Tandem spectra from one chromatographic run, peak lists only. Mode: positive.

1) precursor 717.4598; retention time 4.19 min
717.4521 999
700.3757 264
657.1551 16
617.1826 16
616.1783 622
615.1884 194
614.1859 26
566.3052 94
565.3107 20
563.2825 13
557.1629 18
499.2952 16
481.2793 40
432.2319 30
431.2295 17
391.2861 15
119.0842 38

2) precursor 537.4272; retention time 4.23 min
537.4272 999
535.7296 7
520.3021 17
520.1312 8
519.3671 5
416.0443 9
415.0330 10
403.3175 10
385.3003 7
282.0612 9
281.0451 18
147.0640 11
59.0625 137

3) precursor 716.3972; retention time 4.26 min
716.4058 817
699.3812 628
681.4888 24
672.1217 23
656.3618 31
656.1777 26
656.1370 76
654.1587 25
654.1229 46
617.1627 41
616.1738 72
614.1824 999
612.1412 21
565.3046 252
563.2790 96
555.1584 27
539.2764 38
497.1982 23
431.2285 96
415.1942 21
411.2068 37
391.2874 27
326.3443 53
285.1688 28
253.1283 23
119.0856 120

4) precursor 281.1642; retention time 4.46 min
281.1657 203
207.0910 162
206.0919 54
205.0843 39
151.0281 999
150.0260 746
149.0212 622
123.0313 21
122.0299 29
121.0293 36

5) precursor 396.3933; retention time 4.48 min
396.3913 999
379.3652 39
336.0499 37
295.2000 173
185.1319 18
118.0931 36
88.1124 19
59.0619 869

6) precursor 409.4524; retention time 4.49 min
409.4529 999
392.2879 130
280.1608 14
279.1568 9
262.1514 5
241.2639 11
213.2318 10
168.0367 9
167.0331 19
150.0264 61
149.0227 128
71.0867 5

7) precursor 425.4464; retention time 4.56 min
425.4455 430
88.1118 999
88.0745 70

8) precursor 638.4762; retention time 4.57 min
638.4764 147
621.3091 999
597.4130 25
582.1042 23
377.0917 29
360.3202 51
301.1400 785

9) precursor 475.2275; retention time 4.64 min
475.2269 737
419.1653 999
418.1602 326
417.1639 35
363.0981 67
362.0995 34
307.0332 25
231.0043 28
228.9999 23
210.9926 25
165.0303 24
149.0248 28
148.1187 24
148.0217 39
147.1161 28
147.0186 74

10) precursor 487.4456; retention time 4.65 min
487.4439 999
469.3664 491
469.3374 25
445.3789 166
445.3598 49
445.3404 37
428.2442 12
427.3786 12
427.3601 55
427.3421 12
427.2393 61
406.3496 59
339.0445 32
331.2632 21
179.0618 31
175.1119 31
165.0899 15
135.0785 21
97.0763 135
59.0616 338

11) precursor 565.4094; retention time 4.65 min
565.4073 312
548.3498 75
548.3347 125
547.3985 75
547.3837 50
509.1968 312
509.1763 252
453.1255 288
431.3409 953
413.3220 999
287.1001 90
267.2845 52
223.0448 48
147.0811 39
147.0651 39
137.1323 50
129.0508 48
111.0386 22

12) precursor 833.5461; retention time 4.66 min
833.5393 999
816.5415 12
816.5079 17
798.4995 19
773.5244 20
771.4119 12
770.5142 18
760.4495 13
704.4192 13
704.3949 63
648.3303 89
592.2631 105
562.3409 14
542.2868 22
524.2729 19
498.2303 16
486.2227 31
441.2960 18
417.1595 574
414.2749 17
361.0956 20
335.1785 22
219.1726 54
217.1606 17
213.0886 13
184.0737 15
163.1080 26

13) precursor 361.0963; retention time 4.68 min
361.0996 999
344.1628 7
325.2198 21
305.1342 21
305.0297 151
302.9832 7
302.1562 38
302.1437 7
301.1290 82
287.0190 20
279.1203 13
279.1078 23
256.9579 13
240.9925 43
238.8528 6
228.9995 30
223.0540 70
223.0416 65
220.9694 18
215.1421 69
215.1349 12
211.0442 6
210.9899 23
164.0751 61
163.0870 10
163.0663 15
159.0819 50
147.0207 38
144.0592 19
135.0173 18
117.0103 26
105.0308 22
91.0525 26
88.1125 19
83.0475 7

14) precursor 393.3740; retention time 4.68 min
393.3712 78
281.1676 114
280.1630 104
263.1501 21
169.0387 75
168.0375 124
167.0332 141
151.0273 544
150.0258 863
149.0222 999
121.0296 26
114.1354 25
113.1320 34
109.1002 52
72.0898 25
71.0852 44
57.0715 34

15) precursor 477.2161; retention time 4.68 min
477.2211 80
417.1601 999
361.0973 383
335.1768 523
305.0334 151
279.1142 280
271.2055 173
243.1737 40
223.0515 145
215.1424 98
213.1629 35
193.0395 26
159.0804 24

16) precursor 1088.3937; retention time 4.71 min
1088.3802 360
644.2993 43
643.2902 79
616.1798 999
468.2355 25
467.2439 52

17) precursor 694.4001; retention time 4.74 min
694.3995 999
621.3137 34
579.5307 281
74.0973 113

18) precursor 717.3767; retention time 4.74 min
717.3810 999
659.2523 8
622.3453 8
622.3272 30
622.3123 18
622.2878 22
621.2999 8
616.2061 30
616.1696 250
184.0736 153
97.0754 330

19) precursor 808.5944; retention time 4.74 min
791.6016 80
791.3085 191
791.2728 193
791.2563 407
790.5663 311
773.6149 59
773.5569 667
773.4932 59
767.2214 158
765.2719 59
749.2471 59
748.2525 117
735.2064 77
707.2098 114
645.2772 136
644.2975 999
643.2928 181
643.2657 54
638.3603 54
638.3258 153
629.5194 215
623.4989 53
621.3404 53
621.3046 320
615.5123 71
597.5020 105
509.1873 145
389.2728 843
371.2575 760
353.2470 665
335.2403 209
307.2517 50
187.1440 78
187.1276 78
184.0715 383
171.1084 65

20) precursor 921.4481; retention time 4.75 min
921.4443 694
643.2918 999
301.1393 184

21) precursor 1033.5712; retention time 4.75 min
1033.5668 999
643.2908 758
413.2648 425

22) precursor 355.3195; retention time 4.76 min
338.3394 999
337.3091 737
321.3241 55
321.3114 98
303.2991 95
267.2701 89
265.2516 42
249.2454 25
245.2241 25
149.1338 31
135.1160 45
100.0758 35
97.1017 46
95.0870 22
85.1015 29
83.0846 39
81.0720 26
71.0867 40
67.0575 24
57.0739 33

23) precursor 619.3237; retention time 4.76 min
602.5027 443
601.4863 442
560.1671 854
431.1440 999

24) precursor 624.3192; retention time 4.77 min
624.3210 999
568.2549 161
567.2578 60
512.1926 214
511.1898 117
510.1897 29
456.1321 43
455.1294 46
454.1273 16
435.1584 11
400.0765 8
399.0644 14
338.1848 13
337.1844 21
336.1824 22
335.1738 5
282.1264 8
281.1214 16
280.1187 19
279.1145 14
274.2160 7
273.2098 10
272.2066 19
271.2062 11
226.0582 5
225.0558 20
224.0531 19
223.0501 20
217.1526 5
216.1450 8

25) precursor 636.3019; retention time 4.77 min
636.3033 329
621.3173 268
621.2919 96
619.4973 559
619.4730 880
619.2925 687
619.1754 114
601.5019 38
601.4685 999
565.2299 146
509.2011 69
353.2491 58
337.1479 84
334.2490 28
219.1680 45
184.0707 21

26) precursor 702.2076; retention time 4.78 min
702.2133 999
699.9918 17
685.2152 29
685.1790 18
667.1743 81
651.1403 25
644.2928 136
643.2943 384
622.3184 11
519.1339 42
503.1151 9
463.1256 23
445.1183 310
429.0887 307
415.0295 10
371.1021 428
355.0704 445
341.0167 203
315.0928 19
299.0532 12
297.1119 9
297.0847 75
281.0532 160
267.0016 95
223.0618 89
221.0861 12
207.0310 34
184.0699 15
147.0633 17
73.0478 10

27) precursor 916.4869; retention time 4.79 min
916.4890 35
638.3394 306
621.3121 999
565.2477 108
509.1854 55

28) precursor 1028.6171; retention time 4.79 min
1028.6144 206
638.3375 447
621.3108 999
565.2480 71
509.1880 33
391.2835 26

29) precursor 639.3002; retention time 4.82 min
623.9508 37
622.3132 999
621.3112 103
620.3334 25
566.2508 329
565.2487 108
510.1888 232
509.1854 167
454.1270 93
453.1234 73
336.1814 95
335.1777 80
280.1184 53
279.1150 63
272.2095 57
271.2062 48
224.0553 31
223.0519 50
215.1433 23

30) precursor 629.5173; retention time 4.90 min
612.4897 57
612.4285 56
611.5040 29
611.4445 38
588.4218 67
389.2703 943
371.2582 999
370.0873 21
353.2478 648
351.3576 54
351.3377 49
350.3570 43
350.3401 48
350.3297 21
341.2460 28
335.2343 115
325.2548 75
307.2650 29
307.2405 91
301.1326 38
293.2242 46
271.2049 106
255.2104 28
253.1926 121
239.0943 27
159.1154 43
157.0966 22
133.0986 22

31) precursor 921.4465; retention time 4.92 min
921.4473 931
643.2936 999
301.1412 309

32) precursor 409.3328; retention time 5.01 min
409.3302 315
392.2902 893
391.2916 54
391.0097 25
350.3446 21
321.2396 20
280.1607 99
279.1618 81
265.1844 27
262.1497 26
261.1401 23
191.1036 22
168.0381 62
167.0334 151
165.0918 30
151.0695 31
150.0254 467
149.0226 999
114.1361 33
113.1325 50
71.0859 38

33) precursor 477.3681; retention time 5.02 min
459.3583 88
445.3687 411
427.3600 127
417.1706 264
403.3393 109
399.3637 54
389.3439 54
335.1803 50
335.1732 100
305.0305 71
239.1336 145
223.0502 41
87.0892 51
59.0629 999

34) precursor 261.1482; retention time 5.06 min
244.1287 364
160.0034 148
159.0362 772
158.9960 257
141.0038 312
140.0189 138
140.0009 828
99.9860 175
98.9757 999
88.1098 438
88.0793 164
59.0613 90

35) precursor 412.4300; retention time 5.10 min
395.3880 710
395.2947 133
311.1361 158
100.1185 67
88.1165 84
87.0799 42
59.0629 999

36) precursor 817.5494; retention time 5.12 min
817.5551 999
800.5269 99
744.4614 172
688.3972 443
632.3360 162
582.3580 23
576.2758 81
526.2927 60
470.2332 56
364.1891 26
219.1729 130
184.0725 12
179.1057 24
163.1122 43

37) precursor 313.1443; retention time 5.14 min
313.1464 655
296.2214 104
295.1923 42
269.0382 79
212.0793 62
205.0818 354
181.0928 65
149.0221 999
91.0534 631
65.0395 49

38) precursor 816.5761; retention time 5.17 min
816.5714 999
814.0270 24
799.5309 12
798.5893 30
798.5474 18
758.5645 44
757.4453 12
756.5405 29
756.5250 29
756.4755 35
756.4415 6
729.5628 26
698.5750 11
698.5336 61
639.4814 21
634.4446 21
446.3658 9
413.2620 6
219.1728 22
184.0721 88
104.1102 6

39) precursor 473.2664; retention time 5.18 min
473.2666 999
456.3324 37
417.1550 224
414.2773 135
413.2722 77
361.1698 11
301.1444 81
228.9944 26
195.0965 33
147.1123 14
88.1149 38
59.0633 181

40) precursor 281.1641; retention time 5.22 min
281.1671 273
207.0914 146
206.0903 98
205.0876 37
151.0273 999
150.0258 746
149.0222 564
123.0347 27
122.0322 38
121.0275 52

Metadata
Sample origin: Mus musculus
Treatment: control diet
Material: plasma
Strain: C57BL/6
Time: 24 weeks of age
Study: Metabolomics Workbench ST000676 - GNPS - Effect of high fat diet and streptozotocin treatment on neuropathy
